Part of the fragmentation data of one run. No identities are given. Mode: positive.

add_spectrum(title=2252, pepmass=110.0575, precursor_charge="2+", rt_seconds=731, mz_array=[63.049, 92.047, 110.059], intensity_array=[100, 15, 7])

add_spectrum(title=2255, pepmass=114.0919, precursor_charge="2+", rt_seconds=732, mz_array=[50.713, 55.055, 63.610, 65.127, 69.071, 69.464, 70.066, 72.082, 72.310, 72.403, 75.593, 75.655, 75.723, 78.671, 78.780, 79.055, 82.256, 82.404, 96.081, 96.222, 97.066, 107.874, 110.057, 114.092, 121.780, 132.187], intensity_array=[1, 1, 1, 1, 5, 1, 2, 2, 1, 1, 1, 1, 1, 1, 1, 8, 1, 1, 5, 1, 1, 1, 1, 100, 1, 1])

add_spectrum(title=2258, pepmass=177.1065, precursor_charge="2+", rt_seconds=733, mz_array=[70.066, 71.069, 113.071, 114.075, 115.058, 115.087, 116.091, 117.074, 159.076, 160.080, 177.108], intensity_array=[32, 40, 5, 22, 4, 3, 9, 5, 8, 100, 9])

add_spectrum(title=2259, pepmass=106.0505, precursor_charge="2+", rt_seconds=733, mz_array=[60.045, 88.040, 106.050], intensity_array=[100, 14, 7])

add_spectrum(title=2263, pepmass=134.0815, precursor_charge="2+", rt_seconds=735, mz_array=[71.050, 74.024, 79.227, 86.641, 88.040, 88.076, 90.764, 99.045, 99.724, 117.055, 134.081], intensity_array=[100, 34, 3, 3, 22, 11, 4, 4, 3, 12, 24])

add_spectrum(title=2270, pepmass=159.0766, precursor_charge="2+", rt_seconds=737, mz_array=[70.066, 113.071, 114.055, 115.087, 116.071, 142.123, 159.077], intensity_array=[100, 64, 13, 8, 4, 26, 31])

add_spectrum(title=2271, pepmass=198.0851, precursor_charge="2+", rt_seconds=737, mz_array=[71.830, 74.920, 78.074, 78.213, 81.547, 81.580, 81.723, 81.730, 85.481, 103.108, 137.069, 138.053, 153.064, 155.079, 180.074, 181.059, 198.085], intensity_array=[1, 1, 1, 1, 1, 1, 1, 1, 1, 1, 1, 26, 25, 13, 3, 22, 100])

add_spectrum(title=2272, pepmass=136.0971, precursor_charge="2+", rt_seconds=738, mz_array=[54.123, 56.050, 59.303, 60.108, 63.902, 64.412, 69.215, 69.288, 70.066, 72.347, 74.061, 75.240, 75.245, 75.311, 78.549, 78.606, 78.619, 81.313, 82.150, 82.155, 82.229, 85.850, 85.930, 88.076, 94.212, 94.346, 96.219, 99.671, 100.076, 107.874, 118.087, 121.517, 131.395, 136.097, 151.497, 153.258], intensity_array=[2, 15, 2, 2, 2, 2, 2, 2, 7, 2, 41, 2, 2, 2, 2, 2, 3, 2, 2, 2, 2, 2, 2, 11, 2, 2, 2, 2, 11, 3, 23, 2, 2, 100, 2, 3])

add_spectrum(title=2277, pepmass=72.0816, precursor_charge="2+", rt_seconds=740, mz_array=[54.122, 58.930, 64.408, 66.911, 72.082, 79.003], intensity_array=[1, 1, 1, 1, 100, 1])

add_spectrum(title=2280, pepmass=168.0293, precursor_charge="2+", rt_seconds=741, mz_array=[56.050, 66.035, 94.029, 112.040, 122.024, 140.034, 168.029], intensity_array=[2, 3, 23, 2, 3, 47, 100])

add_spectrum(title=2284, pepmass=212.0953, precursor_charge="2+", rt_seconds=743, mz_array=[58.066, 59.050, 70.066, 72.082, 88.076, 90.092, 123.011, 168.069, 212.095], intensity_array=[5, 1, 1, 4, 3, 3, 3, 1, 100])

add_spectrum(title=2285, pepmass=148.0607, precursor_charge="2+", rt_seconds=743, mz_array=[56.050, 81.990, 84.045, 102.055, 112.076, 130.050, 148.061, 153.486], intensity_array=[4, 3, 100, 34, 3, 34, 15, 3])

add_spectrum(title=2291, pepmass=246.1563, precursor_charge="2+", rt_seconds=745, mz_array=[60.057, 70.066, 72.081, 78.438, 112.087, 114.067, 115.087, 116.071, 158.092, 175.119, 186.124, 187.108, 211.120, 229.130, 246.156], intensity_array=[3, 21, 1, 1, 2, 5, 2, 3, 6, 15, 2, 4, 1, 8, 100])

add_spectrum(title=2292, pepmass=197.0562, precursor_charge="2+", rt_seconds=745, mz_array=[59.442, 61.557, 64.407, 70.689, 75.309, 75.410, 75.470, 75.479, 75.485, 78.699, 78.754, 78.764, 78.783, 78.843, 79.029, 82.326, 82.344, 82.358, 86.030, 86.035, 86.041, 86.114, 94.434, 99.344, 121.737, 131.743, 133.040, 151.051, 153.224, 169.062, 197.056], intensity_array=[1, 1, 1, 1, 1, 1, 1, 1, 1, 1, 1, 1, 1, 1, 1, 1, 1, 1, 1, 1, 1, 1, 1, 1, 1, 1, 4, 8, 1, 4, 100])

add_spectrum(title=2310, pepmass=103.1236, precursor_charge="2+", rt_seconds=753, mz_array=[69.071, 77.984, 86.097, 93.545], intensity_array=[8, 5, 100, 3])

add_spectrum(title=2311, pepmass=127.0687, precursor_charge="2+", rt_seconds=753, mz_array=[54.118, 58.926, 70.066, 74.487, 74.494, 74.582, 74.587, 74.616, 77.760, 77.768, 77.861, 77.867, 77.929, 81.249, 81.362, 81.368, 81.418, 84.983, 85.036, 85.104, 93.401, 95.037, 96.045, 96.211, 97.866, 107.860, 108.333, 121.762, 127.068, 131.558, 153.041, 159.039, 166.508, 176.069, 193.098, 194.081], intensity_array=[6, 6, 44, 5, 5, 5, 5, 6, 8, 5, 7, 6, 7, 7, 8, 6, 5, 5, 5, 6, 6, 8, 100, 5, 5, 7, 5, 5, 62, 7, 6, 6, 5, 5, 34, 50])

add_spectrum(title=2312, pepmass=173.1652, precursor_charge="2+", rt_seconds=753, mz_array=[57.071, 58.930, 64.407, 69.071, 71.332, 72.082, 74.566, 74.656, 77.799, 77.816, 77.833, 77.844, 77.850, 77.934, 77.985, 81.236, 81.332, 84.965, 85.065, 85.073, 85.086, 86.097, 86.356, 89.099, 89.105, 93.356, 93.365, 96.215, 97.945, 103.124, 121.775, 131.360, 140.696, 156.138, 170.236, 173.165], intensity_array=[4, 3, 4, 3, 3, 10, 3, 3, 3, 3, 3, 3, 4, 3, 3, 3, 4, 4, 5, 3, 4, 73, 3, 3, 3, 3, 4, 3, 3, 4, 4, 3, 3, 75, 3, 100])

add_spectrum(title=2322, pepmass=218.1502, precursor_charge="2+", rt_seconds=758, mz_array=[84.081, 85.712, 101.108, 129.103, 130.087, 147.113, 200.140, 201.123, 218.150], intensity_array=[100, 3, 3, 40, 11, 36, 5, 15, 53])

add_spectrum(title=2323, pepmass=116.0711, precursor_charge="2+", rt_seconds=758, mz_array=[52.076, 53.796, 55.019, 56.050, 58.932, 64.498, 70.066, 72.311, 75.357, 75.361, 78.640, 78.664, 78.675, 78.760, 85.904, 85.974, 85.992, 85.999, 86.358, 94.336, 96.224, 98.061, 99.043, 107.874, 116.071, 131.658], intensity_array=[3, 3, 43, 47, 3, 3, 76, 5, 5, 5, 4, 4, 4, 5, 4, 3, 5, 4, 4, 3, 4, 100, 4, 6, 38, 4])

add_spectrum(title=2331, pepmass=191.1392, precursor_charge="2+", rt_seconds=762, mz_array=[59.050, 70.066, 77.938, 78.084, 78.101, 78.122, 81.597, 85.331, 85.345, 110.097, 116.071, 128.107, 130.066, 155.118, 156.102, 173.101, 173.128, 174.113, 191.137], intensity_array=[4, 91, 4, 3, 3, 4, 3, 3, 3, 16, 22, 55, 4, 12, 19, 9, 54, 100, 26])

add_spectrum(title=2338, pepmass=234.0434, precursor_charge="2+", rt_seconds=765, mz_array=[58.996, 86.991, 88.040, 100.022, 112.074, 144.993, 146.027, 192.033], intensity_array=[14, 6, 7, 24, 4, 15, 77, 100])

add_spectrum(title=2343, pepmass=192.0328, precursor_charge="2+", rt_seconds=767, mz_array=[58.996, 86.990, 88.040, 100.022, 105.001, 146.027, 175.006, 175.116, 192.032], intensity_array=[23, 8, 16, 20, 8, 100, 5, 5, 21])

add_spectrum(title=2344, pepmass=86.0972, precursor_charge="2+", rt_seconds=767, mz_array=[60.551, 61.223, 65.349, 66.224, 66.240, 66.325, 66.344, 67.551, 68.705, 68.969, 69.009, 69.027, 69.035, 69.059, 69.071, 71.847, 71.875, 71.882, 71.932, 71.945, 71.992, 72.030, 74.964, 75.039, 76.308, 77.792, 77.942, 78.230, 78.257, 78.274, 78.326, 78.336, 78.349, 86.097, 90.855, 93.876], intensity_array=[1, 1, 1, 1, 1, 1, 1, 1, 1, 1, 1, 1, 1, 1, 6, 1, 1, 1, 1, 1, 1, 1, 1, 1, 1, 1, 1, 1, 1, 1, 1, 1, 1, 100, 1, 1])

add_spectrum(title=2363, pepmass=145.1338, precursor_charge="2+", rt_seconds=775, mz_array=[58.933, 71.050, 79.065, 82.616, 121.966, 128.107, 145.134, 154.081], intensity_array=[3, 3, 4, 3, 5, 100, 5, 3])

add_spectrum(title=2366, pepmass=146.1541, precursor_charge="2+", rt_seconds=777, mz_array=[55.811, 58.931, 60.082, 68.791, 69.071, 70.692, 71.539, 72.081, 74.950, 77.936, 77.956, 78.095, 78.104, 78.186, 78.276, 81.576, 86.358, 93.549, 96.217, 129.111, 132.164, 138.551, 146.154, 149.724], intensity_array=[1, 1, 22, 1, 11, 1, 1, 4, 1, 1, 1, 1, 1, 1, 1, 1, 1, 1, 1, 2, 1, 1, 100, 1])

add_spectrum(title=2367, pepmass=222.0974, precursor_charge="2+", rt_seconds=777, mz_array=[52.511, 61.029, 65.854, 68.050, 71.543, 74.478, 74.580, 77.646, 77.723, 77.748, 77.802, 77.828, 77.833, 77.938, 80.050, 81.330, 81.354, 81.361, 84.045, 84.947, 85.012, 85.037, 85.074, 85.101, 89.075, 93.149, 94.066, 96.217, 98.061, 114.056, 130.051, 140.071, 176.092, 204.087, 217.623, 222.097], intensity_array=[1, 2, 1, 12, 1, 2, 1, 1, 1, 2, 2, 1, 1, 2, 6, 1, 1, 1, 2, 2, 1, 1, 2, 1, 2, 1, 2, 2, 2, 2, 2, 2, 29, 2, 1, 100])

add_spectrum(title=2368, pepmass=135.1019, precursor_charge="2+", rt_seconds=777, mz_array=[50.406, 54.120, 60.221, 61.320, 61.639, 68.559, 73.066, 74.517, 77.691, 77.770, 77.827, 77.833, 77.847, 77.861, 77.866, 77.919, 77.934, 81.180, 81.263, 81.286, 83.623, 84.951, 84.996, 85.022, 85.028, 85.035, 85.049, 85.075, 85.108, 86.351, 93.350, 97.933, 107.865, 131.360, 150.654], intensity_array=[24, 26, 26, 23, 25, 23, 100, 30, 28, 22, 24, 35, 24, 34, 22, 25, 23, 30, 26, 38, 26, 30, 30, 38, 38, 33, 33, 29, 26, 27, 27, 24, 32, 29, 25])

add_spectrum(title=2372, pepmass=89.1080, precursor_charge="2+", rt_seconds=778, mz_array=[72.082], intensity_array=[100])

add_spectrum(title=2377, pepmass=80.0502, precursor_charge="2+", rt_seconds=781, mz_array=[53.039, 80.050], intensity_array=[2, 100])

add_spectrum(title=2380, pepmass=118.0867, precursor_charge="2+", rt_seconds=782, mz_array=[51.946, 54.407, 55.055, 56.050, 56.444, 59.050, 69.405, 69.419, 69.428, 69.844, 70.694, 72.082, 72.295, 77.937, 78.775, 78.780, 82.066, 83.050, 86.075, 94.333, 100.076, 101.060, 107.872, 118.087, 121.782, 131.991], intensity_array=[4, 5, 50, 34, 6, 9, 4, 5, 4, 4, 6, 100, 5, 7, 8, 5, 11, 9, 6, 5, 45, 79, 5, 71, 6, 6])

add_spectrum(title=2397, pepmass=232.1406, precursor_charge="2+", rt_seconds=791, mz_array=[60.057, 70.066, 71.050, 72.081, 72.511, 72.559, 72.601, 75.595, 75.628, 75.668, 75.729, 78.858, 78.862, 78.885, 78.914, 78.979, 79.057, 79.078, 82.610, 82.632, 86.409, 100.051, 107.879, 112.087, 115.087, 116.071, 121.787, 158.092, 172.108, 173.092, 175.119, 197.103, 198.088, 215.114, 218.331, 232.140], intensity_array=[2, 28, 2, 4, 2, 1, 1, 1, 1, 1, 1, 1, 1, 1, 1, 1, 1, 1, 1, 1, 1, 7, 1, 2, 1, 6, 1, 6, 4, 5, 5, 2, 1, 13, 1, 100])

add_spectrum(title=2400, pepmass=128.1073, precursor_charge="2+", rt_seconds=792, mz_array=[54.123, 58.066, 71.050, 71.545, 72.082, 74.595, 74.623, 74.869, 77.823, 77.848, 77.898, 77.938, 78.010, 78.045, 78.055, 78.082, 78.087, 78.115, 78.160, 81.476, 81.510, 81.649, 82.066, 85.079, 85.244, 85.314, 85.402, 89.199, 89.236, 93.539, 93.602, 100.076, 107.867, 128.107, 132.161, 145.037], intensity_array=[1, 1, 11, 1, 1, 1, 1, 1, 2, 2, 2, 1, 1, 1, 2, 1, 1, 1, 1, 2, 2, 1, 5, 1, 1, 1, 2, 1, 1, 1, 1, 9, 2, 100, 1, 1])

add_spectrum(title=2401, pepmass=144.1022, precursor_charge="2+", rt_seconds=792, mz_array=[69.129, 70.689, 75.048, 75.102, 75.140, 75.151, 77.937, 78.344, 78.349, 78.396, 78.402, 78.442, 78.447, 78.453, 79.055, 81.071, 81.838, 81.891, 81.923, 85.632, 85.680, 85.687, 85.740, 85.746, 89.687, 94.036, 96.216, 98.097, 98.650, 98.748, 103.614, 109.065, 126.092, 131.398, 144.102, 153.244], intensity_array=[1, 1, 1, 1, 1, 1, 1, 1, 1, 1, 1, 1, 1, 1, 4, 22, 1, 2, 1, 1, 1, 1, 1, 1, 1, 1, 1, 1, 1, 1, 1, 8, 9, 2, 100, 1])

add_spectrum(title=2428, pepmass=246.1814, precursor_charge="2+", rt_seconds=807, mz_array=[58.066, 58.930, 70.689, 71.976, 71.987, 72.082, 73.029, 77.934, 78.335, 78.345, 78.359, 78.369, 81.864, 81.903, 84.045, 84.081, 85.643, 85.654, 86.353, 89.727, 94.004, 99.685, 100.040, 101.024, 109.079, 112.113, 129.139, 131.408, 146.166, 153.275, 154.087, 172.097, 189.124, 228.171, 229.154, 246.182], intensity_array=[6, 1, 1, 1, 1, 5, 1, 1, 1, 1, 1, 1, 1, 1, 1, 11, 1, 1, 1, 1, 1, 1, 3, 1, 1, 5, 2, 1, 6, 1, 2, 4, 1, 1, 17, 100])

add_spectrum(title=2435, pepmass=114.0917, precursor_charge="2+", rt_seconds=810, mz_array=[54.119, 55.055, 58.928, 64.407, 68.050, 69.071, 69.653, 70.687, 72.414, 72.589, 75.583, 75.689, 75.693, 75.715, 77.829, 77.932, 78.868, 78.963, 79.018, 79.041, 79.047, 79.055, 79.242, 82.652, 86.142, 94.766, 96.081, 96.213, 97.066, 107.865, 114.092, 133.264], intensity_array=[1, 1, 1, 1, 1, 6, 1, 1, 1, 2, 1, 1, 1, 1, 1, 1, 1, 1, 1, 1, 2, 9, 1, 1, 1, 1, 6, 2, 1, 1, 100, 1])

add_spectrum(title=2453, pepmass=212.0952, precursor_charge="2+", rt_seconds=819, mz_array=[58.066, 59.050, 70.066, 72.082, 88.076, 90.092, 123.011, 168.069, 212.095], intensity_array=[5, 1, 1, 4, 1, 3, 3, 1, 100])

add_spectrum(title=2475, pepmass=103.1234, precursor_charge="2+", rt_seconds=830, mz_array=[69.071, 86.097], intensity_array=[9, 100])

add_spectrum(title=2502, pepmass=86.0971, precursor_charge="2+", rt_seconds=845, mz_array=[69.071, 72.493, 75.737, 78.970, 86.097], intensity_array=[6, 1, 1, 1, 100])

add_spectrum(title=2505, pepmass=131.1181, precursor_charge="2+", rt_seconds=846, mz_array=[58.066, 82.011, 86.061, 114.092, 131.118], intensity_array=[3, 3, 3, 100, 4])

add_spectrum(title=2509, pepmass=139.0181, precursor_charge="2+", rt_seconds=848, mz_array=[56.966, 58.931, 58.935, 72.357, 72.385, 72.403, 78.676, 78.808, 78.820, 78.828, 78.834, 78.842, 82.206, 85.880, 86.041, 86.147, 86.155, 94.563, 94.583, 96.219, 107.872, 143.978, 154.059], intensity_array=[100, 18, 16, 17, 21, 20, 19, 20, 17, 21, 22, 19, 17, 18, 16, 17, 26, 16, 24, 19, 19, 19, 20])

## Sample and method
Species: Homo sapiens
Acquired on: Thermo Q Exactive HF hybrid Orbitrap
Clinical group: not peanut allergic (tolerant)
Material: feces
This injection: allergic infant: Tolerant 8 yrs; chromatography: HILIC; SeQuant ZIC-pHILIC (150 x 2.1 mm,5um)
Data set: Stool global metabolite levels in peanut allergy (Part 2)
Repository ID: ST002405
